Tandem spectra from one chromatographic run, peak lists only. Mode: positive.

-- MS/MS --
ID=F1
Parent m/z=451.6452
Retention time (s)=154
Product m/z	height
204.088	10000
205.089	1484
97.029	1263
177.078	518
196.061	508
242.066	426
168.066	408
210.015	338
214.071	282
130.051	255
224.054	219
150.055	216
159.068	186
161.084	166

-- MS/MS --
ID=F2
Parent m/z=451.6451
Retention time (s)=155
Product m/z	height
204.089	10000
97.029	1353
205.092	1335
168.065	641
210.016	553
130.051	454
159.068	362
214.072	340
242.062	298
196.058	281
177.077	239
224.054	199
178.049	195
131.053	194

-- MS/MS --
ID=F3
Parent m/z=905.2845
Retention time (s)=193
Product m/z	height
905.284	10000
903.267	721
430.056	365
887.281	365

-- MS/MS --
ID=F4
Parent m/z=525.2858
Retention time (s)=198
Product m/z	height
525.286	10000
317.126	3594
301.134	2739
283.120	2554
319.148	2313
507.266	2089
281.138	2061
281.108	1583
299.118	1544
255.125	1259
509.284	1030
265.109	994
491.270	986
219.106	870

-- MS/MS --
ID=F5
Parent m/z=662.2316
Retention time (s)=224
Product m/z	height
295.097	10000
267.102	1987
296.101	1965
313.108	1169
249.092	550
268.106	375
297.104	264
285.114	263
314.111	232
253.086	167
277.086	158
225.092	136
250.096	108

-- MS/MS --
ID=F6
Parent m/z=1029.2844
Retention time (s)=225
Product m/z	height
387.075	10000
699.174	8784
700.177	3821
369.067	3003
388.079	2145
701.180	1180
370.067	740
343.084	365
389.083	339
353.100	285
405.089	265
325.075	226
375.081	213
391.072	199

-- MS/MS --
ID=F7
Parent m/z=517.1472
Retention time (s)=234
Product m/z	height
517.149	10000
473.158	1539
333.068	1443
123.043	852
173.059	745
425.134	591
197.078	580
501.113	570
330.101	533
515.255	500
157.066	495
137.060	490
385.051	490
381.122	485

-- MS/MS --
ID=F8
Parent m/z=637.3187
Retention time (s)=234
Product m/z	height
344.175	10000
637.322	5029
333.062	4985
287.139	3948
305.151	3708
345.177	3398
469.258	2695
343.165	2122
512.240	2059
329.154	1628
325.161	1594
148.076	1447
288.143	1089
311.087	1055

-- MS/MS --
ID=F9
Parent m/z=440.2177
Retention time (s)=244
Product m/z	height
315.134	10000
316.138	2930
127.050	1102
297.126	829
255.116	698
302.198	698
81.047	570
437.270	554
160.099	427
438.284	425
123.083	358
168.065	346
170.116	346
225.102	344

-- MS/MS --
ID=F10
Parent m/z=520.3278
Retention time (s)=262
Product m/z	height
520.326	10000
251.124	971
477.116	814
123.046	681
137.094	643
211.089	643
518.338	643
121.102	590
326.080	581
83.042	457
518.260	447
327.085	424
414.686	424
518.303	409

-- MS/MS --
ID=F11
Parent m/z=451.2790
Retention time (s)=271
Product m/z	height
451.278	10000
157.062	9619
111.056	5293
448.309	1105
133.064	1042
405.271	719
84.082	626
137.097	590
159.119	568
158.067	550
433.270	546
119.090	537
139.074	537
449.203	493

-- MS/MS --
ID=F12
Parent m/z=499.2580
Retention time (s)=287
Product m/z	height
305.127	10000
287.117	5547
269.107	4031
331.082	1514
237.113	1123
137.058	1110
306.134	1104
386.262	1091
197.078	1022
267.117	1010
181.086	997
497.319	972
295.151	966
270.108	883

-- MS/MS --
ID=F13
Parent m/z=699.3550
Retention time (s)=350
Product m/z	height
699.353	10000
537.306	1042
123.042	498
437.191	493
538.304	356
267.123	322
438.200	299
369.177	243
697.469	236
197.084	215
323.146	211
111.081	206
381.195	206
179.068	190

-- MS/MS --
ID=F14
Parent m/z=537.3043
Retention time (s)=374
Product m/z	height
537.302	10000
181.084	681
295.156	590
197.078	551
287.155	532
311.147	470
251.087	446
179.069	436
253.141	417
235.130	412
123.080	407
125.096	407
252.095	403
95.090	398

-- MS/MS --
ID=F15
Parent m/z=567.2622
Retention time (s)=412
Product m/z	height
565.245	10000
567.258	4014
523.279	1063
506.240	509
267.120	457
539.262	412
237.109	298
495.258	231
193.087	227
311.145	211
507.232	205
209.080	195
479.205	193
279.156	187

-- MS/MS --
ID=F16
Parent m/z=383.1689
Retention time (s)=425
Product m/z	height
237.111	10000
123.043	9814
373.225	9268
381.187	8989
137.056	7661
339.216	7202
121.063	6743
179.070	6650
357.235	6514
165.052	6055
135.118	5918
323.151	5596
295.154	5093
181.084	5044

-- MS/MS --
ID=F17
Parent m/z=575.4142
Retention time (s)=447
Product m/z	height
575.414	10000
355.221	434
137.058	392
179.069	385
193.085	374
255.122	336
573.368	332
329.154	329
281.136	318
269.134	308
237.154	290
271.108	280
311.145	280
237.114	269

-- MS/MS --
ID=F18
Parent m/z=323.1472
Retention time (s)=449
Product m/z	height
186.222	10000
323.146	4502
265.108	2305
237.107	2260
321.171	2153
251.093	1566
252.090	1566
179.070	1250
177.015	1160

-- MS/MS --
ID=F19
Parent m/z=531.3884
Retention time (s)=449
Product m/z	height
531.390	10000
181.084	1180
123.042	1060
237.113	1053
311.143	961
267.121	855
137.058	795
209.083	722
529.355	682
529.393	676
179.072	649
198.082	649
239.124	643
211.093	623

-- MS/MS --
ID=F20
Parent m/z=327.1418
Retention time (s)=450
Product m/z	height
186.223	10000
255.117	2441
187.228	2428
123.081	1923
179.065	1514
197.076	1446
124.086	1078
161.103	1078
123.040	1050

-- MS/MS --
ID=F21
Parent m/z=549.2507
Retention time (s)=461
Product m/z	height
549.253	10000
521.255	3025
522.257	1567
493.259	1471
523.265	1216
547.392	1000
478.237	955
547.347	841
533.252	796
193.080	701
525.250	649
433.210	554
398.194	541
524.255	541

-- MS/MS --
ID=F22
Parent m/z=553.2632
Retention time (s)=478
Product m/z	height
553.258	10000
551.263	1276
237.111	1146
123.042	779
550.631	660
209.077	640
181.083	636
311.144	579
295.155	555
277.144	518
137.059	493
249.116	448
195.093	432
207.099	432

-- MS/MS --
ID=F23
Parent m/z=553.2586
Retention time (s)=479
Product m/z	height
553.256	10000
551.271	1019
550.635	944
425.214	747
251.122	713
309.135	662
181.086	638
419.185	554
195.099	536
123.044	503
123.081	489
307.153	489
551.636	472
311.147	458

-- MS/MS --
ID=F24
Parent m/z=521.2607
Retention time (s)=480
Product m/z	height
521.253	10000
123.042	1652
519.264	1581
122.034	604
137.059	560
449.266	505
179.105	500
235.131	494
277.142	450
493.253	428

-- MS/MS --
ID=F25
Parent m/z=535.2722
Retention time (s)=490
Product m/z	height
535.270	10000
476.261	476
237.109	468
181.085	351
463.290	281
195.100	253
295.157	248
271.117	242
197.078	214
179.110	210
282.281	191
137.058	187
163.071	177
205.048	177

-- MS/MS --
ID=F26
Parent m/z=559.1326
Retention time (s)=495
Product m/z	height
559.131	10000
181.083	1603
197.079	1044
209.081	887
237.109	844
301.210	741
557.291	723
353.190	613
223.066	606
123.041	573
251.124	548
311.146	500
97.065	493
225.046	493

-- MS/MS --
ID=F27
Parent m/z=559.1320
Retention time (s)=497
Product m/z	height
559.132	10000
123.043	1268
195.104	1036
181.083	979
557.292	919
137.058	829
311.143	650
209.078	638
237.112	614
223.089	589
295.154	589
197.081	569
327.146	528
255.120	431

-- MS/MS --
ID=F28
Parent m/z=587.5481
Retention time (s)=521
Product m/z	height
587.547	10000
123.041	1862
137.058	1462
197.081	938
325.161	845
253.108	819
311.151	814
207.101	778
195.100	752
179.068	674
269.134	659
209.080	632
225.074	586
247.092	513

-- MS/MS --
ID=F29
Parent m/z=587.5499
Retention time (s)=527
Product m/z	height
587.551	10000
237.109	1102
311.145	1088
123.043	1085
137.058	661
197.085	650
255.119	639
329.156	628
223.093	621
195.100	610
211.097	595
267.123	558
239.090	518
585.312	515

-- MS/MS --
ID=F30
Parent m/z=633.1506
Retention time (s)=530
Product m/z	height
633.150	10000
329.157	1062
197.079	929
123.041	662
181.085	542
195.101	536
237.114	528
209.078	488
631.338	484
329.241	468
255.123	399
211.097	388
137.059	385
193.086	369

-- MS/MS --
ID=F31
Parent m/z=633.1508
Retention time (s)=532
Product m/z	height
633.149	10000
123.043	672
329.155	565
197.077	496
237.113	476
295.149	454
327.142	452
325.161	361
311.150	353
235.133	319
137.059	309
323.148	299
211.095	297
631.453	293

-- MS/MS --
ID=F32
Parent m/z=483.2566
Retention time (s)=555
Product m/z	height
181.083	10000
123.044	9194
195.098	8267
237.111	8179
295.151	7153
223.095	5669
137.059	5493
235.131	4641
251.125	4478
483.255	3569
293.175	3464
209.079	3450
353.196	3406
481.277	3289

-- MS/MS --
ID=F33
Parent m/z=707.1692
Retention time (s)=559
Product m/z	height
707.167	10000
385.183	656
295.152	632
209.075	550
123.042	539
321.132	534
179.067	518
237.111	512
265.103	422
705.375	384
345.151	373
255.125	362
325.161	354
409.220	354

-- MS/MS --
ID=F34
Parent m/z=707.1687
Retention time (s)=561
Product m/z	height
707.169	10000
181.087	554
123.043	533
137.058	446
705.379	345
309.167	324
255.121	295
211.095	286
356.074	283
357.071	283
295.153	268
197.077	248
327.169	230
415.188	216

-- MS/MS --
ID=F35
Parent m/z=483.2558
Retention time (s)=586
Product m/z	height
237.112	10000
123.042	6934
181.085	6211
195.100	5674
295.153	5581
235.129	4631
179.068	4065
193.082	3777
483.255	3728
481.261	3667
251.126	3252
209.078	2695
253.105	2688
309.167	2598

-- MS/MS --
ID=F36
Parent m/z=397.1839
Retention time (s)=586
Product m/z	height
394.348	10000
237.111	4348
209.078	4099
395.349	4092
123.043	3635
395.201	2866
134.096	2837
267.122	2089
193.083	1896
223.093	1775
197.078	1760
397.186	1689
207.098	1617
395.166	1476

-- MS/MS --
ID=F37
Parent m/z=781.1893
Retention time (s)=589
Product m/z	height
781.188	10000
197.080	818
181.082	788
123.044	780
237.110	674
381.189	663
323.145	652
329.162	635
355.073	635
425.218	605
255.122	567
369.188	545
439.226	521
195.098	504

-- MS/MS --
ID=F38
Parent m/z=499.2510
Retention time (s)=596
Product m/z	height
237.110	10000
123.042	8994
295.152	4849
181.085	4685
179.069	4194
137.058	4116
255.122	3574
235.136	3547
195.098	3469
251.126	3147
209.079	3010
309.171	2959
497.271	2900
193.082	2776

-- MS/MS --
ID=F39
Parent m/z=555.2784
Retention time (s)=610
Product m/z	height
237.112	10000
123.042	9092
195.101	6069
181.084	4897
179.069	4377
137.058	4048
223.095	3970
295.155	3872
197.078	3801
552.635	3271
251.123	3174
553.294	2766
255.118	2747
235.132	2668

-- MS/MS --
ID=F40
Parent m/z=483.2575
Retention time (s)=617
Product m/z	height
123.042	10000
295.151	8433
181.084	8159
237.110	8003
195.100	5903
179.069	4124
353.196	3672
223.094	3518
177.089	3315
235.132	3274
137.059	3262
193.083	2944
253.106	2656
253.142	2656

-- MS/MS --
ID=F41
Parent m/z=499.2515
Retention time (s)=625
Product m/z	height
237.110	10000
123.042	9043
181.084	7773
295.152	7031
197.079	5215
195.101	4941
137.058	4719
497.273	4417
179.070	4219
193.084	4094
255.121	3916
223.096	3831
251.128	3799
209.078	3611

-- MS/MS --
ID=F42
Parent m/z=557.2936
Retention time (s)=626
Product m/z	height
237.110	10000
181.084	8345
123.043	6953
295.150	5444
195.100	5181
179.067	4939
311.145	4771
255.120	4421
223.093	4375
193.084	4268
197.078	4116
137.058	4041
557.296	3528
555.307	3208

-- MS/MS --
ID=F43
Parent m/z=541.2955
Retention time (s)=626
Product m/z	height
237.111	10000
181.085	6499
123.043	6025
195.099	5352
209.080	4309
179.069	3489
295.153	3467
541.296	3040
539.279	3005
223.095	2949
235.131	2715
293.138	2488
193.084	2242
353.194	2180

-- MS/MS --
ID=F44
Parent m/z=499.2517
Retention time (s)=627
Product m/z	height
123.042	10000
237.110	8296
181.083	6211
195.099	5376
251.124	5122
197.079	4751
295.154	4568
193.084	4470
137.058	4211
235.131	4146
499.251	3657
179.069	3508
309.168	3274
223.096	3267

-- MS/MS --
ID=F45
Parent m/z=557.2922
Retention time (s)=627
Product m/z	height
237.112	10000
123.042	9302
195.098	8486
181.084	6240
137.058	6055
197.080	4351
209.081	4109
311.150	4109
193.085	3652
557.297	3540
295.150	3098
255.121	2971
235.132	2935
555.282	2900

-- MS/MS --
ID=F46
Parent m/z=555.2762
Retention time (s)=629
Product m/z	height
237.111	10000
123.042	9790
181.083	6865
295.153	5952
195.102	5786
251.127	5767
193.083	5391
311.147	4473
552.638	3960
137.058	3596
293.139	3435
209.078	3369
197.079	3035
555.284	2900

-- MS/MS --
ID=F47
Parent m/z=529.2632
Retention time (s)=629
Product m/z	height
123.042	10000
209.079	5776
237.107	5513
181.085	5396
255.121	5059
195.100	4961
193.085	4263
197.077	4114
267.117	3938
223.091	3721
211.095	3257
137.056	3188
235.132	2549
90.977	2343

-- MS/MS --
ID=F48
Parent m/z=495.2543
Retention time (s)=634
Product m/z	height
237.111	10000
123.043	9619
195.100	5728
495.261	5225
179.069	4900
295.154	4084
209.079	3933
253.106	3574
177.089	3191
309.168	3018
235.133	2961
267.119	2896
251.125	2874
223.095	2651

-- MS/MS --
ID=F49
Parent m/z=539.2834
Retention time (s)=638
Product m/z	height
237.110	10000
295.153	6797
123.042	5898
181.082	5322
195.099	4209
235.131	3767
179.068	3481
137.058	3311
282.283	3298
197.077	3240
193.084	2993
539.280	2903
209.080	2856
537.263	2852

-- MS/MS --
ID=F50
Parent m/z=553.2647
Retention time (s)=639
Product m/z	height
550.631	10000
551.633	5059
237.110	1904
181.083	1693
123.043	1632
193.084	1470
295.151	1209
551.355	1185
251.126	1074
551.274	1062
209.079	1014
137.058	994
223.093	963
235.129	854

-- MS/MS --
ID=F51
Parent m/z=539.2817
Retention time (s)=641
Product m/z	height
237.110	10000
181.084	6294
295.152	5781
123.043	5039
223.092	4453
251.126	4387
209.079	4268
193.083	4241
179.069	3748
195.099	3489
539.278	3489
293.137	3469
537.266	3149
197.079	3135

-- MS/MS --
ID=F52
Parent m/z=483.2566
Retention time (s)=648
Product m/z	height
237.110	10000
295.152	4780
123.042	4734
195.100	4553
179.067	3950
235.133	3665
181.084	3660
209.079	3020
193.086	2642
137.058	2583
483.254	2451
481.241	2266
481.269	2130
177.089	2097

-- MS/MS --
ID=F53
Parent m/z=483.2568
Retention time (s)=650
Product m/z	height
237.111	10000
123.042	8213
195.100	7412
295.153	7207
181.084	5972
193.084	4062
179.067	3877
483.257	3792
209.079	3230
235.131	3208
179.105	3062
137.057	2961
481.247	2832
253.141	2600

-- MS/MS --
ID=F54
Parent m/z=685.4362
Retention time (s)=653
Product m/z	height
685.436	10000
369.187	436
237.111	397
195.099	375
179.070	357
123.042	353
181.084	349
226.954	348
385.183	338
255.121	320
295.153	303
329.157	267
253.107	264
323.151	259

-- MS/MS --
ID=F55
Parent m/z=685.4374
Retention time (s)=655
Product m/z	height
685.436	10000
123.042	499
181.085	328
369.190	319
137.058	290
209.079	256
295.152	244
197.077	233
329.159	223
195.099	215
237.108	208
323.150	195
255.122	187
216.924	175

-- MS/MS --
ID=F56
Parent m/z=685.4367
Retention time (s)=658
Product m/z	height
685.436	10000
237.109	177
123.042	168
137.058	127
255.122	125
329.155	117
295.155	113
369.186	110
181.086	107
195.100	94
193.083	93
325.162	83
209.079	81
179.068	80

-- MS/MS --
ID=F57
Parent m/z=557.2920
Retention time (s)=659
Product m/z	height
123.042	10000
195.099	8662
237.112	8140
295.152	6494
181.086	4768
226.951	4211
311.146	3894
235.129	3606
255.122	3584
193.083	3569
325.161	3557
179.068	3352
197.078	3191
251.124	2986

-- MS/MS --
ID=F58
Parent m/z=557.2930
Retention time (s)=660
Product m/z	height
237.110	10000
123.042	7642
181.083	7437
295.152	6704
195.099	5391
197.079	4946
251.125	3975
253.107	3916
311.147	3911
253.140	3508
209.080	3457
193.083	3413
137.059	3010
158.964	2983

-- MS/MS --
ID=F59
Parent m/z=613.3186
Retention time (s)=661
Product m/z	height
237.111	10000
181.084	6431
123.043	5952
295.152	5801
195.099	5107
226.953	5068
197.079	4954
311.146	4858
209.080	4534
251.125	4143
137.059	3794
193.084	3635
255.122	3599
323.146	3381

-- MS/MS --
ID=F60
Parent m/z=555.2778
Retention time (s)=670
Product m/z	height
237.112	10000
123.042	7593
295.149	6846
195.099	5562
137.059	5542
181.083	5542
209.079	5264
251.125	4824
197.077	4370
552.638	4136
223.092	3997
555.280	3916
179.068	3616
311.150	3516

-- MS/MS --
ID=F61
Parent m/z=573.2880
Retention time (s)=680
Product m/z	height
123.042	10000
197.078	6436
237.110	5332
181.084	5034
195.101	4929
295.151	4565
255.120	4004
253.142	3643
311.149	3564
137.058	3325
193.083	3184
571.313	3176
251.129	2917
383.206	2917

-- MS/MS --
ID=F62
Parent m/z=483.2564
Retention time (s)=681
Product m/z	height
237.110	10000
295.154	5732
123.042	5034
181.083	4822
483.258	3003
193.085	2778
179.068	2554
223.095	2527
209.080	2274
195.099	2250
235.132	2112
251.125	2104
293.138	2053
353.191	2035

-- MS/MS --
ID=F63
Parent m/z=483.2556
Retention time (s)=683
Product m/z	height
237.110	10000
295.152	6675
123.042	5273
181.085	5132
235.131	4590
195.099	4197
223.094	3689
209.081	2856
483.250	2781
197.078	2607
179.067	2590
251.125	2539
351.177	2339
293.137	2180

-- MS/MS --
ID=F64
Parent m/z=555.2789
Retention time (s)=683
Product m/z	height
123.042	10000
295.153	8335
237.110	7568
137.058	6631
181.084	5757
179.068	4915
251.127	4265
195.100	4229
267.119	3728
311.146	3694
553.294	3555
193.084	3457
197.079	3157
369.186	2837

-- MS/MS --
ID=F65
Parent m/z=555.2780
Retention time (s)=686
Product m/z	height
123.042	10000
237.111	9424
181.084	8960
295.153	5928
137.059	5322
195.100	4727
223.095	4695
311.147	4360
552.634	4270
197.079	4138
253.104	3928
209.078	3508
235.131	3484
351.177	3313

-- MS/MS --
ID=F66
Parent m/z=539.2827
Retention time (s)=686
Product m/z	height
282.280	10000
237.110	6196
123.042	5615
295.151	4519
181.084	3889
195.101	3513
137.059	3027
251.128	2742
235.131	2727
193.083	2607
223.093	2296
281.295	2280
537.263	2031
299.305	2020

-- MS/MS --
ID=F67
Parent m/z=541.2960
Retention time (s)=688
Product m/z	height
123.041	10000
237.109	9614
295.153	8262
195.100	6909
181.085	6724
539.280	5547
251.128	3772
351.176	3672
235.131	3469
209.077	3325
223.093	3262
293.137	3118
137.057	3105
197.079	2732

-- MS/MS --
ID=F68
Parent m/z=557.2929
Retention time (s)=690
Product m/z	height
237.110	10000
181.084	8530
123.043	7598
195.100	5298
295.152	5239
235.131	4248
137.058	3840
177.088	3503
158.965	3186
255.121	3186
197.077	2988
311.146	2966
251.126	2734
309.169	2725

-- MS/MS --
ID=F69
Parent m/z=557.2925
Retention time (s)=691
Product m/z	height
237.110	10000
123.043	8799
181.084	8511
195.100	7876
295.153	5767
311.148	5439
557.292	5029
137.058	4734
251.128	4382
179.070	4302
555.314	4236
223.096	4221
235.131	3789
158.965	3386

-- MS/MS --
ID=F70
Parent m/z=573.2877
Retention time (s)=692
Product m/z	height
123.043	10000
237.111	8037
181.084	6074
137.059	5088
195.100	4619
255.120	4485
295.152	4338
329.157	3953
269.136	3181
197.079	3081
253.142	2832
251.125	2825
179.068	2695
209.077	2678

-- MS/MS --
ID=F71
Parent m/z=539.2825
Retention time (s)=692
Product m/z	height
237.111	10000
282.280	6675
123.042	6055
295.152	4736
181.084	4282
195.099	4175
193.083	3843
539.285	3435
251.126	3005
537.262	2810
235.131	2449
209.078	2327
353.194	2214
179.068	2190

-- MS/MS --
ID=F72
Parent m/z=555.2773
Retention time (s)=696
Product m/z	height
237.111	10000
123.043	9937
181.085	7939
197.079	6147
295.154	5571
195.100	5527
251.127	4458
177.089	4409
555.283	4138
255.120	4006
309.166	3987
158.965	3896
553.296	3701
235.130	3687

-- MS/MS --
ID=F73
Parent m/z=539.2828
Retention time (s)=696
Product m/z	height
237.110	10000
181.084	9146
282.280	7446
295.152	7305
123.042	7104
195.100	5679
223.095	4797
235.130	4233
537.265	3809
293.138	3486
179.069	3467
209.078	3225
309.166	3193
137.058	3049

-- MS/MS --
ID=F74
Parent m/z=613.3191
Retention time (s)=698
Product m/z	height
123.043	10000
237.111	9170
181.084	8154
295.154	7520
137.058	6460
197.079	5698
311.146	5459
235.132	4946
329.156	4932
251.124	4902
195.100	4724
253.141	4104
209.079	3896
323.149	3867

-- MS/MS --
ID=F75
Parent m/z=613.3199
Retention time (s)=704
Product m/z	height
295.153	10000
237.109	7954
123.042	7485
137.059	6255
181.084	5151
197.079	4958
209.081	4951
311.147	4858
193.082	4163
195.102	3857
353.194	3657
255.121	3564
613.316	3516
235.133	3147

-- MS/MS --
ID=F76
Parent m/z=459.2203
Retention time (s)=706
Product m/z	height
123.042	10000
137.058	5532
197.078	4683
237.110	4629
181.085	4521
269.136	4355
255.121	4116
193.084	2896
183.062	2744
329.157	2617
191.030	1873
295.151	1766
195.099	1761
253.104	1694

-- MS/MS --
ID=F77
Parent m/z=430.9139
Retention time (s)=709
Product m/z	height
158.965	10000
90.977	7412
226.951	3569
123.041	2091
137.058	1449
375.218	1292
255.125	1211
181.085	1031
189.049	979
207.100	974
211.096	962
197.081	944
238.118	927
209.080	909

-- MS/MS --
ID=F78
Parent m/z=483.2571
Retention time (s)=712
Product m/z	height
237.110	10000
123.042	7402
295.153	6860
181.084	5991
195.100	5039
179.069	3801
235.131	3608
251.126	3379
209.079	3230
351.177	3064
483.257	2991
137.059	2617
193.084	2325
481.248	2280

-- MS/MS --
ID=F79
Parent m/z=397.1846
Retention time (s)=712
Product m/z	height
209.079	10000
223.094	6821
123.041	6377
237.111	4148
181.082	3740
193.084	3491
195.100	3010
211.095	2996
267.118	2820
395.203	2375
137.059	2303
179.070	2274
221.118	2107
183.062	2041

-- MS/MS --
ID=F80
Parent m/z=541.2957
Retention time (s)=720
Product m/z	height
237.109	10000
123.042	8247
295.152	6865
181.083	6665
195.099	6113
223.095	4075
539.282	3667
209.078	3625
351.182	3547
235.131	3535
193.085	3450
179.068	3442
541.296	3340
200.952	3042

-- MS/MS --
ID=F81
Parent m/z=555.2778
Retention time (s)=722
Product m/z	height
123.042	10000
237.110	9707
181.084	5635
295.152	4241
251.128	4194
195.099	3994
137.058	3921
193.083	3860
179.068	3701
209.077	3633
553.294	3359
221.115	3254
177.089	3174
311.145	2959

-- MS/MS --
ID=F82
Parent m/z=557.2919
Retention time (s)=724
Product m/z	height
237.111	10000
123.042	9546
181.084	8994
295.151	6396
209.079	5479
197.078	5029
557.297	4785
311.149	4670
251.129	4277
226.953	3655
253.106	3601
235.131	3533
253.144	3462
158.965	3452

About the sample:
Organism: Rhinoceros unicornis
MS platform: maXis
Study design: Fecal extracts from rhinoceros were analysed by LC-MS/MS before and after fecal microbiota transplant (FMT).
Material: feces
Method: maXis C18 UHPLC positive
Extract: methanol
Dataset: SD Zoo - Rhino FMT - Maxis
Keywords: Rhino, fecal
